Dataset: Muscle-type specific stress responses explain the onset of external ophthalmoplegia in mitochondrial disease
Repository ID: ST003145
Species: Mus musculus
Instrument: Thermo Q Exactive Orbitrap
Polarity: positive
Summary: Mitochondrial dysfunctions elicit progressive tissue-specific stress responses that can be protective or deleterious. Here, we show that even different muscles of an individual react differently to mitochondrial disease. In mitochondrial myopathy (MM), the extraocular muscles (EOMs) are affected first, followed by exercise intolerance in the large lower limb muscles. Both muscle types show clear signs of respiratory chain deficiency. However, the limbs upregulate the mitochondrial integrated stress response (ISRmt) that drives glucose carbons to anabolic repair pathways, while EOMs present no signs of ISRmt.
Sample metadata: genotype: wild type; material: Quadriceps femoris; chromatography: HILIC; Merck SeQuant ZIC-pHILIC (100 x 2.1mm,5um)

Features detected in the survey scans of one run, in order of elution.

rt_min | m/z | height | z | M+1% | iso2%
10.66 | 125.071 | 3.1e5 | - | - | -
10.66 | 158.045 | 2.8e5 | - | - | -
10.66 | 277.170 | 1.6e5 | - | - | -
10.68 | 285.119 | 1.2e6 | - | - | -
10.68 | 562.094 | 3.8e5 | - | - | -
10.68 | 150.076 | 2.1e5 | - | - | -
10.68 | 177.062 | 1.7e5 | - | - | -
10.68 | 329.174 | 1.5e5 | - | - | -
10.70 | 132.070 | 1.7e6 | - | - | -
10.70 | 250.051 | 1.3e6 | - | - | -
10.70 | 132.036 | 1.0e6 | - | - | -
10.70 | 448.166 | 6.6e5 | 1 | 24 | -
10.70 | 132.086 | 6.4e5 | - | - | -
10.70 | 343.165 | 6.4e5 | - | - | -
10.70 | 162.113 | 5.2e5 | - | - | -
10.70 | 258.110 | 5.1e5 | - | - | -
10.70 | 163.978 | 4.3e5 | - | - | -
10.70 | 128.018 | 4.3e5 | - | - | -
10.70 | 201.054 | 4.0e5 | - | - | -
10.70 | 161.128 | 3.5e5 | - | - | -
10.70 | 249.054 | 3.1e5 | - | - | -
10.70 | 131.915 | 2.9e5 | - | - | -
10.70 | 249.637 | 2.8e5 | - | - | -
10.70 | 180.062 | 2.1e5 | - | - | -
10.70 | 333.177 | 1.7e5 | - | - | -
10.70 | 131.053 | 1.7e5 | - | - | -
10.70 | 194.033 | 1.4e5 | - | - | -
10.72 | 88.039 | 1.4e6 | - | - | -
10.72 | 276.167 | 9.2e5 | - | - | -
10.72 | 117.066 | 5.6e5 | - | - | -
10.72 | 239.081 | 2.2e5 | - | - | -
10.74 | 245.061 | 1.7e6 | 2 | 18 | -
10.74 | 214.091 | 1.6e6 | - | - | -
10.74 | 246.156 | 1.5e6 | 1 | 10 | 28
10.74 | 218.150 | 1.1e6 | - | - | -
10.74 | 116.034 | 7.7e5 | - | - | -
10.74 | 112.051 | 6.3e5 | - | - | -
10.74 | 264.039 | 5.5e5 | - | - | -
10.74 | 527.070 | 4.6e5 | - | - | -
10.74 | 256.069 | 2.7e5 | - | - | -
10.74 | 77.036 | 2.1e5 | - | - | -
10.74 | 166.046 | 1.7e5 | - | - | -
10.74 | 117.102 | 1.6e5 | - | - | -
10.74 | 212.121 | 1.6e5 | - | - | -
10.74 | 133.061 | 1.3e5 | - | - | -
10.76 | 378.071 | 1.1e6 | - | - | -
10.76 | 476.161 | 9.9e5 | 1 | 21 | -
10.76 | 328.125 | 6.1e5 | - | - | -
10.76 | 74.024 | 4.9e5 | - | - | -
10.76 | 310.087 | 3.8e5 | - | - | -
10.76 | 560.079 | 3.2e5 | - | - | -
10.76 | 380.123 | 2.9e5 | - | - | -
10.76 | 156.083 | 2.8e5 | - | - | -
10.76 | 402.210 | 2.5e5 | - | - | -
10.76 | 156.070 | 2.2e5 | - | - | -
10.76 | 115.123 | 1.8e5 | - | - | -
10.78 | 418.155 | 2.1e6 | 1 | 20 | -
10.78 | 164.092 | 3.8e5 | - | - | -
10.78 | 159.069 | 3.6e5 | - | - | -
10.78 | 429.201 | 3.2e5 | - | - | -
10.78 | 158.081 | 2.2e5 | - | - | -
10.78 | 219.111 | 2.0e5 | - | - | -
10.78 | 74.071 | 1.6e5 | - | - | -
10.80 | 360.061 | 4.0e5 | - | - | -
10.80 | 387.190 | 3.9e5 | - | - | -
10.80 | 130.098 | 3.0e5 | - | - | -
10.80 | 201.087 | 2.9e5 | - | - | -
10.80 | 113.107 | 2.4e5 | - | - | -
10.80 | 393.209 | 2.1e5 | - | - | -
10.80 | 220.093 | 1.8e5 | - | - | -
10.80 | 183.102 | 1.5e5 | - | - | -
10.80 | 176.351 | 1.3e5 | - | - | -
10.82 | 177.100 | 2.0e6 | 1 | 6 | -
10.82 | 351.199 | 1.8e6 | 1 | 11 | -
10.82 | 70.065 | 1.4e6 | - | - | -
10.82 | 133.097 | 8.0e5 | - | - | -
10.82 | 115.087 | 6.2e5 | - | - | -
10.82 | 194.118 | 5.4e5 | - | - | -
10.82 | 158.093 | 3.9e5 | - | - | -
10.82 | 306.058 | 3.3e5 | - | - | -
10.82 | 141.066 | 3.2e5 | - | - | -
10.82 | 225.131 | 2.9e5 | - | - | -
10.82 | 232.093 | 2.5e5 | - | - | -
10.82 | 309.227 | 2.4e5 | - | - | -
10.82 | 364.064 | 1.5e5 | - | - | -
10.82 | 190.047 | 1.4e5 | - | - | -
10.82 | 278.125 | 1.3e5 | - | - | -
10.84 | 453.138 | 1.4e6 | 1 | 12 | -
10.84 | 113.071 | 1.3e6 | - | - | -
10.84 | 247.048 | 5.3e5 | - | - | -
10.84 | 160.074 | 4.1e5 | - | - | -
10.84 | 275.135 | 3.9e5 | - | - | -
10.84 | 249.063 | 3.8e5 | - | - | -
10.84 | 200.103 | 3.7e5 | - | - | -
10.84 | 228.063 | 2.0e5 | - | - | -
10.84 | 259.092 | 2.0e5 | - | - | -
10.84 | 291.640 | 1.6e5 | - | - | -
10.84 | 204.123 | 1.4e5 | - | - | -
10.86 | 70.065 | 1.5e6 | - | - | -
10.86 | 116.071 | 8.5e5 | - | - | -
